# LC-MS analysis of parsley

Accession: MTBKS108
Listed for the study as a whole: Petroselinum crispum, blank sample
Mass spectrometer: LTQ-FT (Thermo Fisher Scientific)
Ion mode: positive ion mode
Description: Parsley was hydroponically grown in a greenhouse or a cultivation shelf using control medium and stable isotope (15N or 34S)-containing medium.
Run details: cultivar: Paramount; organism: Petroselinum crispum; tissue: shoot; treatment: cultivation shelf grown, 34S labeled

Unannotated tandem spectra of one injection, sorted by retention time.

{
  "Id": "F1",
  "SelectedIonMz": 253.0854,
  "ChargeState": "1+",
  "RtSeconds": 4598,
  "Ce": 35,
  "ms2": [[80.8897, 47], [99.0091, 69], [106.9169, 48], [128.9926, 186], [151.0284, 1000], [152.1129, 64], [174.8880, 204], [176.8868, 227], [179.1284, 68], [185.1979, 37], [197.1155, 153], [209.0908, 41], [210.2142, 33], [224.1546, 49], [225.2323, 129], [235.0377, 308], [238.1247, 146], [239.1353, 37]]
}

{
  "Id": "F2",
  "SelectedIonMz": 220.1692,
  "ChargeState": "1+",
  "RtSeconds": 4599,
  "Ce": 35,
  "ms2": [[104.9820, 265], [121.9588, 1000]]
}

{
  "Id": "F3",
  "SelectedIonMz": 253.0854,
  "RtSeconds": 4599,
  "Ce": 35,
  "ms2": [[80.9810, 34], [98.9603, 54], [129.0243, 78], [150.9740, 1000], [152.0691, 57], [167.0838, 48], [169.1633, 47], [174.8985, 223], [176.8700, 149], [195.1918, 33], [197.0480, 55], [209.0411, 31], [212.0009, 41], [217.1249, 56], [225.1374, 122], [235.2073, 192], [238.0750, 122], [239.2820, 38]]
}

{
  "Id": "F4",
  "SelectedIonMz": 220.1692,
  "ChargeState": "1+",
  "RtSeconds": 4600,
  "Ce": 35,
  "ms2": [[104.9803, 247], [121.9931, 1000]]
}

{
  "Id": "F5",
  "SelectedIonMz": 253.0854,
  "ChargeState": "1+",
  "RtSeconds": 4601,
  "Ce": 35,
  "ms2": [[98.9928, 65], [128.8841, 77], [151.0439, 1000], [152.0310, 55], [174.9991, 201], [176.9111, 199], [193.0611, 33], [197.1251, 85], [212.0616, 47], [217.0885, 38], [225.0136, 111], [235.2655, 113], [238.2012, 108]]
}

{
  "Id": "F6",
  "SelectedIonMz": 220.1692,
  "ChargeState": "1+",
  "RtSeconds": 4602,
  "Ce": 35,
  "ms2": [[104.9958, 258], [121.9945, 1000]]
}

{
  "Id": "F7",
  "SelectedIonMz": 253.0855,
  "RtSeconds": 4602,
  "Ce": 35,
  "ms2": [[98.9380, 110], [128.9352, 103], [151.0031, 1000], [152.1016, 96], [174.8643, 224], [176.9546, 253], [179.1564, 66], [185.0256, 41], [195.1568, 57], [197.1915, 71], [211.1304, 48], [212.0704, 49], [224.1776, 37], [225.2113, 138], [235.1789, 261], [238.2448, 146], [239.1956, 37], [253.0889, 488]]
}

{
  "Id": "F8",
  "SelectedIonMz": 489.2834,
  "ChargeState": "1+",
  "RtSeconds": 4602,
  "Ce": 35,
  "ms2": [[146.9749, 266], [215.2279, 224], [221.1028, 196], [233.2204, 172], [251.2484, 226], [325.3475, 1000], [443.4217, 44], [453.3117, 47], [471.3777, 899]]
}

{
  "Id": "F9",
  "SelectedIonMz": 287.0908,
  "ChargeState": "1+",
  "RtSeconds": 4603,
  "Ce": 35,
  "ms2": [[202.9487, 1000]]
}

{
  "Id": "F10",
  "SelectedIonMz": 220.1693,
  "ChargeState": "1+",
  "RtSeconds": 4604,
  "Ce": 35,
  "ms2": [[104.9900, 254], [122.0131, 1000]]
}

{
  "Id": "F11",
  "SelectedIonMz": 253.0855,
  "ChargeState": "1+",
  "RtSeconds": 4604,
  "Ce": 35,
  "ms2": [[98.9120, 77], [129.0246, 76], [135.1215, 48], [151.0473, 1000], [152.0115, 92], [167.0726, 50], [174.9117, 224], [176.9310, 381], [179.1863, 53], [191.1294, 42], [197.1112, 93], [217.1570, 61], [225.1355, 220], [235.2143, 208], [238.1386, 158], [238.9826, 36]]
}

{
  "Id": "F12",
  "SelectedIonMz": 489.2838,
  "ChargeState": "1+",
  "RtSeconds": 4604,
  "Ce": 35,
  "ms2": [[146.9377, 320], [215.2147, 271], [221.1224, 240], [233.1877, 212], [235.1716, 39], [251.1760, 277], [269.0343, 56], [289.3079, 197], [307.2003, 66], [325.3298, 1000], [453.3883, 62], [470.7099, 92], [471.4139, 879]]
}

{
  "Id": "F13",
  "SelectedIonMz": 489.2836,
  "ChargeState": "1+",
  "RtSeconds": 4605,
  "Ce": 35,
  "ms2": [[146.9581, 307], [165.0888, 36], [215.1684, 264], [221.0806, 236], [233.2295, 252], [235.2794, 33], [251.1743, 234], [269.1468, 35], [289.2885, 184], [307.3632, 106], [325.3199, 1000], [453.4263, 48], [471.3442, 886]]
}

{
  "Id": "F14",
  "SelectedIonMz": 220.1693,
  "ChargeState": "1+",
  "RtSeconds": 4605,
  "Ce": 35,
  "ms2": [[104.9648, 243], [121.9802, 1000]]
}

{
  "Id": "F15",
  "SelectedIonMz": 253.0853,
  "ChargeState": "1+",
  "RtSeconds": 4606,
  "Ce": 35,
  "ms2": [[81.0100, 38], [98.9114, 79], [128.9008, 103], [130.0223, 37], [151.0427, 1000], [152.0649, 54], [174.9326, 330], [177.0105, 258], [179.1211, 57], [192.9353, 42], [197.1008, 60], [211.2380, 51], [217.1749, 103], [225.1999, 169], [232.7641, 33], [233.9665, 41], [235.0742, 256], [237.9546, 256]]
}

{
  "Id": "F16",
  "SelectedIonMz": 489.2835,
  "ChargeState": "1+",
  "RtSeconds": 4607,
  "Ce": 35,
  "ms2": [[147.0329, 251], [215.1937, 198], [221.1171, 196], [233.1836, 200], [251.2456, 219], [269.2296, 40], [271.2960, 38], [289.3149, 167], [307.2897, 99], [325.3349, 1000], [453.3533, 51], [471.3291, 835]]
}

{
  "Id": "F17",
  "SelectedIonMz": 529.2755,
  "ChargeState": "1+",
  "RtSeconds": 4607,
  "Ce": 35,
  "ms2": [[365.2819, 1000]]
}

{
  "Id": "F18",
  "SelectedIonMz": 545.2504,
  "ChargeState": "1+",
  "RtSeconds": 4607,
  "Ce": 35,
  "ms2": [[307.1496, 276], [314.1792, 104], [355.1334, 116], [359.3314, 98], [368.0887, 296], [427.2327, 132], [458.7584, 148], [471.2262, 390], [485.4526, 161], [489.0511, 183], [500.1794, 116], [501.7395, 137], [508.9007, 142], [515.1321, 113], [526.6397, 423], [527.4908, 1000], [528.2859, 90], [536.6105, 145]]
}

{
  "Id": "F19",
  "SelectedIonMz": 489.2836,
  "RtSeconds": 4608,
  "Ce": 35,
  "ms2": [[146.9639, 266], [215.2331, 260], [221.1508, 206], [233.1319, 196], [251.1551, 250], [269.1968, 37], [271.2061, 35], [289.2720, 215], [307.2534, 111], [325.3140, 1000], [453.4909, 34], [470.9090, 86], [471.5098, 807]]
}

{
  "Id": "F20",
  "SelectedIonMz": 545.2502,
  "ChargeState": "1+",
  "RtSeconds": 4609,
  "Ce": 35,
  "ms2": [[281.2432, 153], [298.1498, 211], [307.3111, 168], [331.0399, 158], [365.3677, 211], [373.4262, 182], [417.2357, 162], [435.3634, 163], [453.0153, 243], [461.3210, 374], [464.0573, 190], [471.2242, 1000], [481.4023, 227], [498.9198, 384], [502.2446, 166], [509.6057, 269], [526.7117, 767], [527.5065, 895]]
}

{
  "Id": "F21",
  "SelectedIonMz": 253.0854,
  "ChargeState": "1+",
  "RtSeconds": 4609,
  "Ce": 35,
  "ms2": [[98.9763, 155], [107.1120, 43], [109.0116, 38], [129.0526, 91], [150.9700, 1000], [151.9895, 106], [174.9637, 370], [176.8963, 297], [195.1068, 50], [197.2293, 49], [211.1377, 55], [216.9501, 67], [225.1569, 167], [231.9948, 61], [235.1235, 371], [237.2301, 59], [238.0628, 194], [239.0091, 36]]
}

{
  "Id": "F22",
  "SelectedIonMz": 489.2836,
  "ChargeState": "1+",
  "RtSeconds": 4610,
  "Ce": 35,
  "ms2": [[147.0334, 276], [215.2301, 217], [221.0537, 242], [233.2370, 175], [251.1590, 211], [269.2081, 43], [289.2722, 150], [307.3388, 107], [325.2129, 1000], [453.4275, 65], [471.3904, 821]]
}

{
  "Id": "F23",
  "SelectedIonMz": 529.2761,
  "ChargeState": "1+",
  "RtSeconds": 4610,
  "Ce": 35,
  "ms2": [[365.2951, 1000]]
}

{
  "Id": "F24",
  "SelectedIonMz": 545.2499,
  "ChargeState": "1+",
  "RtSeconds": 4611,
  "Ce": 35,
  "ms2": [[291.2455, 208], [307.3146, 755], [316.3240, 474], [361.3345, 232], [450.0168, 131], [461.0102, 188], [466.6768, 134], [471.1660, 781], [486.8123, 186], [487.5912, 236], [498.9597, 166], [501.7223, 223], [506.2679, 148], [508.6903, 193], [513.1451, 122], [526.7102, 1000], [527.5014, 864], [535.9600, 377]]
}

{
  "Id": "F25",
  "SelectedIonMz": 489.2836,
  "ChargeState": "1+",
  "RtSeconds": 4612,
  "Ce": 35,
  "ms2": [[146.9834, 218], [215.1518, 196], [221.1186, 208], [233.2218, 149], [251.1997, 216], [269.1812, 37], [289.2522, 153], [307.3622, 83], [325.2747, 1000], [453.4861, 41], [471.3581, 782]]
}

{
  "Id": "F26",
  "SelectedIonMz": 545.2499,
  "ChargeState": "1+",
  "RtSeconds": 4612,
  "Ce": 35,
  "ms2": [[219.1823, 116], [225.1359, 142], [277.1191, 119], [307.2391, 221], [316.2702, 148], [344.2574, 119], [352.4096, 117], [375.3744, 124], [381.4255, 297], [383.2138, 121], [443.1516, 152], [471.1911, 329], [481.4526, 153], [499.3315, 143], [501.5355, 147], [513.2384, 116], [526.6015, 533], [527.4129, 1000]]
}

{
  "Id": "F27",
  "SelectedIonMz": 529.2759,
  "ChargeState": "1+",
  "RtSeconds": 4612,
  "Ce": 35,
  "ms2": [[365.2659, 1000]]
}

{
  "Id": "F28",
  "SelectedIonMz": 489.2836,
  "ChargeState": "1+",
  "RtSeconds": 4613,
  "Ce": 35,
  "ms2": [[146.9721, 256], [215.1478, 216], [221.1236, 207], [233.1511, 174], [251.2290, 232], [269.1711, 34], [289.2426, 161], [307.2932, 104], [325.3283, 1000], [453.3227, 35], [471.3458, 763]]
}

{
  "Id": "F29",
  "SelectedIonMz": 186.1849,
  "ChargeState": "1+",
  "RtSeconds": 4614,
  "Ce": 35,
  "ms2": [[71.0442, 43], [88.0734, 113], [115.9806, 1000], [144.1458, 62]]
}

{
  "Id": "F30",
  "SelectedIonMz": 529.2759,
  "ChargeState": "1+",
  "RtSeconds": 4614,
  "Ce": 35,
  "ms2": [[365.3010, 1000]]
}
